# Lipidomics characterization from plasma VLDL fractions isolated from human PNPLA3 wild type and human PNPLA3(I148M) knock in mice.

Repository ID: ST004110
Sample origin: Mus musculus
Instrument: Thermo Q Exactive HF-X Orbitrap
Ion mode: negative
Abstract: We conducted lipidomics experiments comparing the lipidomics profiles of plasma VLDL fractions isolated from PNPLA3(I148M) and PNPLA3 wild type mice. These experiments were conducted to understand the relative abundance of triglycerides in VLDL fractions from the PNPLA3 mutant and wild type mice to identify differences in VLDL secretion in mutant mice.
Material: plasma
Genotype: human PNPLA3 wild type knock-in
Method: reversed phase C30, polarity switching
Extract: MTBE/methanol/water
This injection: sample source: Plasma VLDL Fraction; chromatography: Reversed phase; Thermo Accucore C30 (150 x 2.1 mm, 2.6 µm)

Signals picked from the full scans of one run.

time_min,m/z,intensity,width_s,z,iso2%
14.57,386.1300,7.0e4,12,-,-
14.58,243.0605,9.4e4,84,-,-
14.58,500.9064,9.3e4,20,-,-
14.58,602.8537,7.9e4,8,-,-
14.58,358.0867,7.2e4,21,-,-
14.58,701.5859,6.9e4,14,-,-
14.58,495.4790,6.7e4,11,-,-
14.58,642.8075,5.4e4,6,-,-
14.60,582.8824,7.0e4,19,-,-
14.61,458.8948,5.8e4,9,-,-
14.61,371.9015,5.2e4,10,-,-
14.62,357.1149,9.7e4,9,-,-
14.64,562.8746,9.5e4,11,-,-
14.64,288.9365,7.7e4,17,-,-
14.65,245.9891,7.5e4,15,-,-
14.65,203.0600,6.7e4,7,-,-
14.65,399.1504,6.0e4,7,-,-
14.67,239.9028,6.7e4,7,-,-
14.67,209.9264,6.0e4,19,-,-
14.67,212.9649,5.5e4,10,-,-
14.67,228.9815,4.8e4,9,-,-
14.68,284.9428,6.7e4,10,-,-
14.68,793.6290,6.2e4,10,-,-
14.70,303.9141,2.0e5,5,-,-
14.70,249.0098,2.0e5,28,-,-
14.70,560.8763,1.8e5,26,-,-
14.70,232.9320,1.5e5,8,-,-
14.70,236.9297,1.4e5,19,-,-
14.70,225.8971,9.1e4,20,-,-
14.70,766.5402,7.9e4,4,-,-
14.70,260.9161,7.0e4,6,-,-
14.70,231.0487,6.8e4,11,-,-
14.70,735.5819,6.6e4,5,-,-
14.71,207.9310,1.9e5,13,-,-
14.71,350.8676,1.2e5,22,-,-
14.71,280.0900,9.2e4,75,-,-
14.71,235.9332,8.8e4,7,-,-
14.71,355.0873,8.3e4,18,-,-
14.71,317.9656,6.7e4,12,-,-
14.71,301.5258,6.6e4,20,-,-
14.71,832.5994,5.7e4,8,-,-
14.71,216.1178,5.1e4,4,-,-
14.73,249.9638,1.4e5,4,-,-
14.73,610.8430,7.9e4,28,-,-
14.74,325.1845,8.4e4,20,-,-
14.74,317.0967,8.0e4,6,-,-
14.74,235.9194,7.5e4,19,-,-
14.74,230.0414,6.9e4,33,-,-
14.76,357.1167,8.9e4,8,-,-
14.76,349.8753,5.6e4,4,-,-
14.76,357.1533,5.2e4,8,-,-
14.77,209.1542,8.2e4,13,-,-
14.77,659.4673,7.8e4,32,-,-
14.77,731.6230,7.0e4,5,-,-
14.77,590.8988,6.0e4,11,-,-
14.79,247.9838,8.4e4,14,-,-
14.79,290.1196,7.9e4,13,-,-
14.79,522.9115,6.4e4,21,-,-
14.80,248.7295,1.5e5,11,-,-
14.80,249.9638,1.4e5,5,-,-
14.80,838.9486,1.2e5,99,-,-
14.80,840.9473,6.0e4,6,-,-
14.80,514.9227,5.1e4,11,-,-
14.83,247.7950,7.3e4,17,-,-
14.85,287.0696,8.4e4,8,-,-
14.85,248.8271,8.1e4,22,-,-
14.85,371.9017,6.6e4,6,-,-
14.86,250.1603,9.1e4,12,-,-
14.86,218.0780,7.6e4,4,-,-
14.86,455.1519,7.6e4,30,-,-
14.86,231.1102,7.2e4,9,-,-
14.87,249.9639,1.6e5,9,-,-
14.87,372.1274,9.2e4,19,-,-
14.87,471.9431,5.6e4,8,-,-
14.89,346.9976,6.8e4,16,-,-
14.90,742.5406,1.2e5,12,-,-
14.90,472.9362,5.4e4,9,-,-
14.92,315.0821,7.6e4,8,-,-
14.92,228.9055,7.3e4,4,-,-
14.92,329.1587,6.5e4,17,-,-
14.93,793.6311,7.7e4,14,-,-
14.95,743.5437,7.6e4,5,-,-
14.95,484.4466,6.7e4,8,-,-
14.95,528.4699,5.9e4,7,-,-
14.96,920.9561,5.6e4,8,-,-
14.98,350.8677,1.2e5,7,-,-
14.98,414.1249,7.2e4,41,-,-
14.99,642.8076,7.6e4,26,-,-
15.01,249.9639,1.1e5,4,-,-
15.01,362.9415,8.9e4,73,-,-
15.01,840.9467,7.9e4,12,-,-
15.02,507.2075,9.6e4,31,-,-
15.02,534.9319,8.2e4,7,-,-
15.02,590.8978,6.6e4,7,-,-
15.02,466.9451,5.4e4,6,-,-
15.04,495.4789,9.0e4,16,-,-
15.04,555.4982,7.8e4,19,-,-
15.04,709.6471,7.3e4,12,-,-
15.04,602.8540,6.4e4,13,-,-
15.07,248.7299,1.3e5,16,-,-
